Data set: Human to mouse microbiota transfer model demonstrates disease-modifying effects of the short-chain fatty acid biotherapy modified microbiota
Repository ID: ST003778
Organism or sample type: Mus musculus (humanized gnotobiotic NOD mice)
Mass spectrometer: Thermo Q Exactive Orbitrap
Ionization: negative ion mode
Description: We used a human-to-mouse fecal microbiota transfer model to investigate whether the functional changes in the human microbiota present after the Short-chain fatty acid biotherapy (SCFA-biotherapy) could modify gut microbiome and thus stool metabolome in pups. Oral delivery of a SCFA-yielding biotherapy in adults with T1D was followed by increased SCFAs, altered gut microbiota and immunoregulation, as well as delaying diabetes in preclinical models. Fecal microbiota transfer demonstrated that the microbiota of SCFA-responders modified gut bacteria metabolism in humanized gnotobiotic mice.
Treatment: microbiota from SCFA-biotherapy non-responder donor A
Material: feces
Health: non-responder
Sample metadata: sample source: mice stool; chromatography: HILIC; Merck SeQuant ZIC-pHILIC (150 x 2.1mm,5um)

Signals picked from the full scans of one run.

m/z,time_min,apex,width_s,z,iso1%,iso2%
182.082,7.63,1.9e6,6,-,-,-
301.056,7.63,1.9e6,8,-,-,-
235.061,7.63,1.8e6,6,-,-,-
237.077,7.63,1.8e6,7,-,-,-
273.076,7.63,1.7e6,8,-,-,-
124.040,7.63,1.7e6,12,-,-,-
161.046,7.63,1.7e6,10,-,-,-
167.035,7.63,1.6e6,8,-,-,-
95.952,7.63,1.6e6,5,-,-,-
299.127,7.63,1.6e6,10,-,-,-
141.019,7.63,1.5e6,10,-,-,-
265.120,7.63,1.5e6,5,-,-,-
343.083,7.63,1.5e6,7,-,-,-
157.087,7.63,1.5e6,11,-,-,-
347.136,7.63,1.4e6,6,-,-,-
293.067,7.63,1.4e6,8,-,-,-
247.039,7.63,1.3e6,7,-,-,-
276.087,7.63,1.2e6,9,-,-,-
267.134,7.64,2.5e6,6,-,-,-
324.109,7.64,2.5e6,9,-,-,-
139.040,7.64,2.4e6,6,-,-,-
547.277,7.64,2.4e6,6,-,-,-
286.093,7.64,2.4e6,11,-,-,-
409.260,7.64,2.3e6,5,-,-,-
192.067,7.64,2.3e6,5,-,-,-
240.088,7.64,2.3e6,10,-,-,-
135.045,7.64,2.3e6,5,-,-,-
367.101,7.64,2.2e6,6,-,-,-
225.088,7.64,2.2e6,5,-,-,-
161.082,7.64,2.2e6,8,-,-,-
485.222,7.64,2.2e6,7,-,-,-
367.212,7.64,2.2e6,8,-,-,-
546.274,7.64,2.2e6,6,-,-,-
182.046,7.64,2.2e6,7,-,-,-
353.088,7.64,2.2e6,6,-,-,-
183.066,7.64,2.2e6,6,-,-,-
345.098,7.64,2.2e6,16,-,-,-
221.046,7.64,2.1e6,7,-,-,-
353.171,7.64,2.1e6,7,-,-,-
301.093,7.64,2.1e6,7,-,-,-
304.069,7.64,2.0e6,12,-,-,-
261.114,7.64,2.0e6,8,-,-,-
262.072,7.64,2.0e6,6,-,-,-
244.082,7.64,2.0e6,9,-,-,-
280.082,7.64,1.9e6,9,-,-,-
255.088,7.64,1.9e6,8,-,-,-
154.062,7.64,1.9e6,7,-,-,-
336.109,7.64,1.9e6,5,-,-,-
307.128,7.64,1.9e6,6,-,-,-
221.012,7.64,1.9e6,6,-,-,-
399.322,7.64,1.9e6,7,-,-,-
225.077,7.64,1.9e6,9,-,-,-
195.086,7.64,1.9e6,8,-,-,-
178.041,7.64,1.9e6,5,-,-,-
174.097,7.64,1.8e6,8,-,-,-
304.084,7.64,1.8e6,7,-,-,-
273.098,7.64,1.8e6,10,-,-,-
321.144,7.64,1.7e6,5,-,-,-
235.152,7.64,1.7e6,7,-,-,-
134.047,7.64,1.7e6,5,-,-,-
281.066,7.64,1.7e6,10,-,-,-
329.608,7.64,1.6e6,8,-,-,-
394.115,7.64,1.6e6,9,-,-,-
114.056,7.64,1.6e6,8,-,-,-
299.076,7.64,1.6e6,11,-,-,-
300.109,7.64,1.6e6,9,-,-,-
230.067,7.64,1.5e6,11,-,-,-
201.077,7.64,1.4e6,10,-,-,-
215.093,7.64,1.4e6,6,-,-,-
340.140,7.64,1.4e6,9,-,-,-
201.115,7.64,1.4e6,8,-,-,-
323.161,7.64,1.4e6,5,-,-,-
209.082,7.64,1.4e6,7,-,-,-
277.123,7.64,1.4e6,6,-,-,-
229.144,7.64,1.3e6,10,-,-,-
266.103,7.64,1.1e6,13,-,-,-
131.035,7.64,1.1e6,7,-,-,-
246.077,7.64,1.1e6,10,-,-,-
263.129,7.66,2.5e6,6,-,-,-
311.077,7.66,2.4e6,7,-,-,-
175.061,7.66,2.4e6,7,-,-,-
348.109,7.66,2.2e6,8,-,-,-
115.040,7.66,2.1e6,7,-,-,-
144.067,7.66,2.1e6,14,-,-,-
312.109,7.66,1.9e6,10,-,-,-
123.045,7.66,1.9e6,6,-,-,-
208.062,7.66,1.8e6,7,-,-,-
220.073,7.66,1.7e6,11,-,-,-
306.157,7.66,1.7e6,9,-,-,-
275.077,7.66,1.6e6,11,-,-,-
279.123,7.66,1.6e6,10,-,-,-
214.108,7.66,1.5e6,10,-,-,-
222.078,7.66,1.5e6,6,-,-,-
350.125,7.66,1.5e6,11,-,-,-
233.103,7.66,1.5e6,11,-,-,-
363.181,7.66,1.4e6,9,-,-,-
343.102,7.66,1.4e6,13,-,-,-
217.108,7.66,1.4e6,8,-,-,-
210.041,7.66,1.4e6,8,-,-,-
267.088,7.66,1.4e6,11,-,-,-
365.085,7.66,1.3e6,5,-,-,-
357.080,7.66,1.2e6,6,-,-,-
255.099,7.66,1.2e6,7,-,-,-
284.077,7.66,9.9e5,10,-,-,-
251.023,7.66,9.5e5,6,-,-,-
289.166,7.67,2.4e6,13,-,-,-
171.030,7.67,2.0e6,15,-,-,-
255.051,7.67,1.7e6,10,-,-,-
261.088,7.67,1.5e6,5,-,-,-
391.177,7.67,1.5e6,9,-,-,-
145.051,7.67,1.4e6,8,-,-,-
421.159,7.67,1.1e6,4,-,-,-
213.041,7.69,2.4e6,10,-,-,-
247.083,7.69,2.3e6,11,-,-,-
241.036,7.69,2.3e6,9,-,-,-
285.062,7.69,1.9e6,5,-,-,-
168.067,7.69,1.8e6,12,-,-,-
153.056,7.69,1.5e6,12,-,-,-
405.159,7.69,1.4e6,5,-,-,-
195.033,7.69,1.3e6,11,-,-,-
340.103,7.69,1.1e6,4,-,-,-
186.023,7.69,1.1e6,5,-,-,-
170.046,7.69,9.2e5,7,-,-,-
639.156,7.70,2.0e6,14,-,-,-
285.041,7.72,2.0e6,25,-,-,-
549.237,7.72,1.7e6,9,-,-,-
293.176,7.73,1.0e6,225,-,-,-
134.037,7.73,5.8e5,10,-,-,-
219.078,7.73,4.4e5,11,-,-,-
265.108,7.75,1.3e6,12,-,-,-
280.236,7.76,7.9e5,81,-,-,-
247.544,7.76,6.6e5,12,-,-,-
363.128,7.76,3.4e5,8,-,-,-
283.025,7.76,3.3e5,10,-,-,-
245.024,7.76,2.8e5,5,-,-,-
218.067,7.78,6.4e5,12,-,-,-
357.101,7.78,6.4e5,10,-,-,-
509.218,7.78,6.2e5,7,-,-,-
415.179,7.78,5.2e5,24,-,-,-
251.103,7.78,5.0e5,25,-,-,-
134.061,7.78,2.5e5,4,-,-,-
249.088,7.79,1.6e6,13,-,-,-
190.018,7.79,1.1e6,15,-,-,-
137.036,7.79,7.7e5,14,-,-,-
491.125,7.81,1.8e6,13,1,27,-
245.058,7.81,6.9e5,10,-,-,-
256.236,7.81,5.1e5,90,-,-,-
228.034,7.81,3.9e5,22,-,-,-
329.086,7.81,3.5e5,30,-,-,-
85.029,7.81,2.6e5,6,-,-,-
465.271,7.81,2.5e5,4,-,-,-
181.069,7.82,6.6e5,13,-,-,-
579.135,7.82,3.7e5,23,-,-,-
157.087,7.82,2.9e5,15,-,-,-
280.131,7.82,2.9e5,7,-,-,-
196.072,7.82,2.8e5,15,-,-,-
129.056,7.84,1.1e6,27,-,-,-
190.071,7.84,1.1e6,25,-,-,-
426.160,7.84,5.6e5,15,-,-,-
298.130,7.84,3.8e5,23,-,-,-
169.098,7.84,3.1e5,98,-,-,-
353.197,7.84,2.6e5,9,-,-,-
256.094,7.85,6.9e5,14,-,-,-
349.003,7.85,3.8e5,22,-,-,-
194.082,7.85,3.7e5,38,-,-,-
189.056,7.85,3.6e5,14,-,-,-
286.130,7.85,3.3e5,9,-,-,-
165.074,7.85,3.3e5,8,-,-,-
395.206,7.85,2.8e5,4,-,-,-
183.078,7.85,2.6e5,12,-,-,-
349.023,7.85,2.5e5,8,-,-,-
165.080,7.87,7.1e5,6,-,-,-
240.061,7.87,5.4e5,19,-,-,-
184.044,7.87,2.5e5,10,-,-,-
226.109,7.87,2.3e5,6,-,-,-
119.050,7.88,2.5e6,11,-,-,-
147.066,7.88,1.4e6,27,-,-,-
349.153,7.88,1.1e6,15,-,-,-
453.215,7.88,5.4e5,14,-,-,-
187.038,7.88,4.6e5,6,-,-,-
277.120,7.88,3.4e5,17,-,-,-
435.176,7.88,3.2e5,21,-,-,-
203.035,7.88,2.8e5,9,-,-,-
149.047,7.88,2.8e5,5,-,-,-
610.148,7.88,2.6e5,5,-,-,-
453.101,7.88,2.5e5,11,-,-,-
168.078,7.88,2.4e5,6,-,-,-
182.037,7.90,6.8e5,23,-,-,-
234.088,7.90,5.7e5,18,-,-,-
240.099,7.90,3.3e5,19,-,-,-
253.109,7.91,1.1e6,15,-,-,-
125.900,7.91,9.1e5,146,-,-,-
191.092,7.91,3.7e5,16,-,-,-
188.035,7.91,3.6e5,12,-,-,-
333.192,7.91,3.1e5,15,-,-,-
423.171,7.91,3.1e5,22,-,-,-
179.083,7.91,2.7e5,30,-,-,-
168.999,7.93,5.9e5,9,-,-,-
165.041,7.93,5.7e5,12,-,-,-
232.114,7.93,4.4e5,18,-,-,-
